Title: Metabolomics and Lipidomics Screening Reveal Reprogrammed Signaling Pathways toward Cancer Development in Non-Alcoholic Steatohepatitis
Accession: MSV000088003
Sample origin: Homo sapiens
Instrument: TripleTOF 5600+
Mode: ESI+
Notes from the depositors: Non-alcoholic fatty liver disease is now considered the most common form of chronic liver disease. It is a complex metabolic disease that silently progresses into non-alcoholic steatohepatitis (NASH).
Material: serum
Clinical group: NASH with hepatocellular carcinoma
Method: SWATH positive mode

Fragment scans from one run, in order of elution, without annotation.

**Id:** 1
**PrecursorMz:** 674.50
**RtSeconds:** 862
m/z | Height
--- | ---
341.0191 | 313
355.0751 | 418
429.0880 | 400
639.3300 | 224
651.3529 | 999
652.3525 | 266
653.3422 | 441
655.2841 | 247
660.3044 | 514
661.2405 | 218
661.3439 | 475
663.2653 | 321
668.4439 | 496
671.3711 | 228
END

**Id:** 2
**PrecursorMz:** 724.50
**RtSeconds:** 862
m/z | Height
--- | ---
701.2310 | 417
701.3503 | 521
702.3469 | 999
703.1876 | 431
703.3318 | 837
704.3393 | 643
705.3401 | 910
711.4151 | 571
716.3332 | 735
717.2264 | 541
719.3629 | 438
720.4437 | 422
721.3275 | 589
721.4166 | 512
END

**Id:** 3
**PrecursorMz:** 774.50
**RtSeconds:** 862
m/z | Height
--- | ---
120.0773 | 947
136.0736 | 464
416.2149 | 501
623.0830 | 440
754.5051 | 464
757.3492 | 999
758.2207 | 919
759.2184 | 500
761.2115 | 436
761.3887 | 499
764.4881 | 664
765.4017 | 599
766.0571 | 547
771.4732 | 452
END

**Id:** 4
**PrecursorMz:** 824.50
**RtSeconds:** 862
m/z | Height
--- | ---
86.0964 | 473
120.0805 | 999
129.1017 | 348
136.0766 | 612
159.0911 | 376
288.1574 | 402
416.2144 | 756
556.2722 | 348
702.3595 | 341
807.4111 | 392
809.3960 | 402
812.7728 | 330
815.4416 | 377
816.6710 | 393
END

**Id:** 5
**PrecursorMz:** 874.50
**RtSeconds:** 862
m/z | Height
--- | ---
120.0791 | 828
136.0735 | 535
248.1212 | 261
288.1547 | 371
398.1961 | 282
416.2122 | 999
556.2689 | 406
702.3489 | 332
853.4089 | 517
854.4241 | 294
857.2743 | 274
859.4619 | 432
860.4842 | 367
861.4506 | 309
END

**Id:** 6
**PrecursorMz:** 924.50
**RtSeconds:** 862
m/z | Height
--- | ---
120.0796 | 694
136.0748 | 497
248.1247 | 282
288.1501 | 449
398.1949 | 210
416.2147 | 999
417.2136 | 225
556.2708 | 329
574.2806 | 222
702.3452 | 519
816.4170 | 210
913.4582 | 261
915.4337 | 271
922.4037 | 232
END

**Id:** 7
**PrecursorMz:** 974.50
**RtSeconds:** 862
m/z | Height
--- | ---
120.0793 | 597
136.0742 | 433
248.1223 | 377
288.1537 | 571
398.1913 | 309
416.2130 | 999
417.2127 | 267
556.2740 | 308
574.2903 | 253
702.3433 | 489
965.0209 | 285
969.9246 | 338
970.6518 | 247
972.9855 | 317
END

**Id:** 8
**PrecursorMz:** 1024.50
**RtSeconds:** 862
m/z | Height
--- | ---
120.0801 | 402
136.0753 | 310
248.1240 | 276
288.1560 | 589
416.2134 | 999
417.2147 | 214
556.2742 | 263
574.2800 | 206
702.3354 | 526
703.3473 | 260
1011.5581 | 233
1018.4442 | 191
1019.2782 | 197
1022.8611 | 249
END

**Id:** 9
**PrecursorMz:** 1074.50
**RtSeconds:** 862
m/z | Height
--- | ---
120.0799 | 307
147.0768 | 208
248.1234 | 277
270.1447 | 210
288.1547 | 757
398.2034 | 275
416.2158 | 999
417.2166 | 296
556.2642 | 305
574.2811 | 310
702.3428 | 563
703.3285 | 218
816.4196 | 234
END

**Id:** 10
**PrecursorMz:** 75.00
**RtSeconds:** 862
m/z | Height
--- | ---
50.0162 | 42
53.0009 | 124
53.0378 | 76
55.0542 | 44
56.0499 | 44
59.0491 | 999
60.0466 | 104
60.0786 | 115
61.0289 | 58
61.0413 | 70
69.0429 | 135
72.0813 | 82
73.0640 | 50
END

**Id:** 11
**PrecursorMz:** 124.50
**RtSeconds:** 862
m/z | Height
--- | ---
58.0657 | 925
59.0501 | 641
65.0392 | 600
72.0813 | 223
73.0673 | 207
77.0394 | 434
91.0562 | 244
107.0725 | 179
108.0834 | 273
117.0637 | 242
118.0871 | 999
120.0849 | 214
121.0310 | 190
122.0947 | 275
END

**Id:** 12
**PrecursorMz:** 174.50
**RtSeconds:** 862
m/z | Height
--- | ---
72.0455 | 241
73.0639 | 510
98.9582 | 215
107.0846 | 265
135.0426 | 448
135.0975 | 346
141.0661 | 238
149.0242 | 696
158.1524 | 999
162.1069 | 255
163.0382 | 389
163.1228 | 430
170.0923 | 262
171.1420 | 210
END

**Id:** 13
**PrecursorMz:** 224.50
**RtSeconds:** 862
m/z | Height
--- | ---
77.0380 | 174
81.0691 | 233
93.0697 | 237
95.0838 | 317
140.9975 | 181
145.1010 | 171
149.0214 | 740
159.0653 | 433
165.0568 | 210
175.1464 | 220
205.1575 | 999
217.1018 | 199
219.1725 | 240
220.1819 | 355
END

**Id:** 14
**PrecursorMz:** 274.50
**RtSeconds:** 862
m/z | Height
--- | ---
149.0221 | 999
150.0242 | 138
205.0856 | 78
242.2488 | 43
256.2959 | 52
END

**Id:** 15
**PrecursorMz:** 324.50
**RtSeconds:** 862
m/z | Height
--- | ---
112.8960 | 158
256.2632 | 135
279.2349 | 984
280.2359 | 239
283.1825 | 132
285.1964 | 162
295.2361 | 135
297.2466 | 145
307.1858 | 247
312.2583 | 149
314.3437 | 363
318.3028 | 999
319.3012 | 217
320.3024 | 221
END

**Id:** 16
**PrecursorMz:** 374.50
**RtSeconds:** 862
m/z | Height
--- | ---
105.0708 | 210
113.0605 | 209
149.0240 | 495
351.1900 | 210
353.2110 | 999
354.2189 | 165
355.0708 | 260
362.3270 | 620
363.3264 | 150
365.1769 | 230
367.1579 | 228
367.1966 | 198
369.2068 | 218
371.2296 | 182
END

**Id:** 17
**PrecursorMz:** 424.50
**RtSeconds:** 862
m/z | Height
--- | ---
105.0691 | 148
113.0594 | 306
185.1171 | 178
323.2746 | 219
339.2729 | 126
341.2843 | 133
387.1823 | 254
406.3505 | 194
409.1659 | 610
414.3007 | 738
415.3027 | 290
416.3169 | 999
417.1794 | 179
417.3174 | 175
END

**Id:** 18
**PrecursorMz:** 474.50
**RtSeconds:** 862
m/z | Height
--- | ---
184.0720 | 167
341.0176 | 388
369.1236 | 168
414.2977 | 359
429.0895 | 285
432.3130 | 176
445.1190 | 513
446.1197 | 260
456.3307 | 999
457.1828 | 291
457.3332 | 400
460.1786 | 214
463.2245 | 235
472.3043 | 337
END

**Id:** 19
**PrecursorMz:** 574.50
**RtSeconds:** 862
m/z | Height
--- | ---
174.8862 | 284
551.2404 | 445
552.2735 | 265
554.2947 | 382
555.2878 | 400
555.3624 | 265
557.2730 | 275
559.2145 | 259
561.3258 | 259
563.3397 | 351
565.2916 | 292
567.2756 | 502
569.1854 | 999
570.1871 | 310
END

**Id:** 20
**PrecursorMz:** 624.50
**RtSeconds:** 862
m/z | Height
--- | ---
221.0816 | 215
355.0659 | 715
356.0722 | 185
365.3208 | 154
606.3553 | 151
610.1807 | 999
611.1851 | 625
612.1754 | 443
613.1929 | 273
613.3015 | 180
613.3965 | 195
615.3223 | 153
615.4191 | 176
622.3439 | 176
END

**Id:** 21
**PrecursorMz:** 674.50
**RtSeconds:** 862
m/z | Height
--- | ---
341.0194 | 198
355.0701 | 216
429.0998 | 248
651.3495 | 999
652.3592 | 390
653.3586 | 580
655.2768 | 340
657.2416 | 235
659.2558 | 216
661.2745 | 196
662.2704 | 197
663.2603 | 197
669.3219 | 250
671.2946 | 291
END

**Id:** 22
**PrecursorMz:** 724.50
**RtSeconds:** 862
m/z | Height
--- | ---
120.0787 | 628
416.2213 | 880
500.2892 | 566
701.2332 | 768
702.3527 | 842
703.2185 | 592
703.3418 | 895
705.3718 | 820
707.3409 | 749
707.4465 | 575
710.3920 | 648
711.4042 | 999
712.3822 | 921
719.3591 | 700
END

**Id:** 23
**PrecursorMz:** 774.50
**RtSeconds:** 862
m/z | Height
--- | ---
86.0957 | 504
120.0788 | 999
136.0769 | 651
410.2029 | 456
416.2124 | 460
702.3224 | 310
739.4045 | 334
746.3756 | 307
756.5066 | 469
758.2234 | 679
759.3829 | 545
762.2678 | 352
763.4184 | 413
766.3360 | 535
END

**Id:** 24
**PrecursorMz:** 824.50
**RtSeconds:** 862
m/z | Height
--- | ---
86.0966 | 391
120.0799 | 999
129.1015 | 284
136.0754 | 585
230.1148 | 265
398.1959 | 348
416.2125 | 805
683.8743 | 267
805.4547 | 272
807.2801 | 290
808.0145 | 306
808.3586 | 315
809.3284 | 324
817.4008 | 480
END

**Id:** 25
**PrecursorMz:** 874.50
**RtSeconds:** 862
m/z | Height
--- | ---
120.0803 | 999
136.0747 | 673
248.1248 | 424
270.1432 | 466
288.1562 | 316
398.1963 | 500
416.2144 | 982
556.2746 | 344
574.2906 | 372
645.3273 | 340
647.3328 | 286
702.3381 | 656
867.9645 | 298
869.4593 | 299
END

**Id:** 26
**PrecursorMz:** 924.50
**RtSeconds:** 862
m/z | Height
--- | ---
120.0802 | 597
136.0750 | 459
147.0779 | 203
248.1237 | 263
288.1542 | 397
398.2003 | 295
416.2123 | 999
556.2724 | 273
684.3281 | 210
702.3358 | 361
901.4502 | 236
909.4197 | 370
910.6526 | 290
910.8284 | 226
END

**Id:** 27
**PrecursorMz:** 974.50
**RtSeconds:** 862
m/z | Height
--- | ---
120.0792 | 583
136.0746 | 501
147.0743 | 260
248.1236 | 399
288.1542 | 621
398.1985 | 260
416.2126 | 999
417.2178 | 260
702.3367 | 519
962.8769 | 266
968.4142 | 270
968.5734 | 225
972.0081 | 362
972.6938 | 232
END

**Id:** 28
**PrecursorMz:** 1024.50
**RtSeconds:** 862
m/z | Height
--- | ---
120.0790 | 362
136.0741 | 310
248.1238 | 313
270.1396 | 216
288.1544 | 557
398.2007 | 228
416.2130 | 999
417.2162 | 200
556.2700 | 181
574.2780 | 229
684.3264 | 222
702.3400 | 488
1017.6735 | 209
1020.7977 | 182
END

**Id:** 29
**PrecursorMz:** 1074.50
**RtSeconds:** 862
m/z | Height
--- | ---
120.0805 | 285
136.0755 | 203
248.1245 | 272
270.1444 | 220
288.1554 | 794
398.2026 | 225
416.2150 | 999
417.2134 | 282
556.2680 | 252
574.2708 | 261
687.3636 | 228
702.3431 | 461
815.4288 | 193
944.4752 | 193
END

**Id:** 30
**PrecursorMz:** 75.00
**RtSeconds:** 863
m/z | Height
--- | ---
53.0030 | 126
53.0376 | 60
55.0580 | 94
58.0677 | 59
59.0489 | 999
61.0368 | 75
69.0447 | 190
70.0675 | 70
72.0470 | 70
72.0808 | 59
END
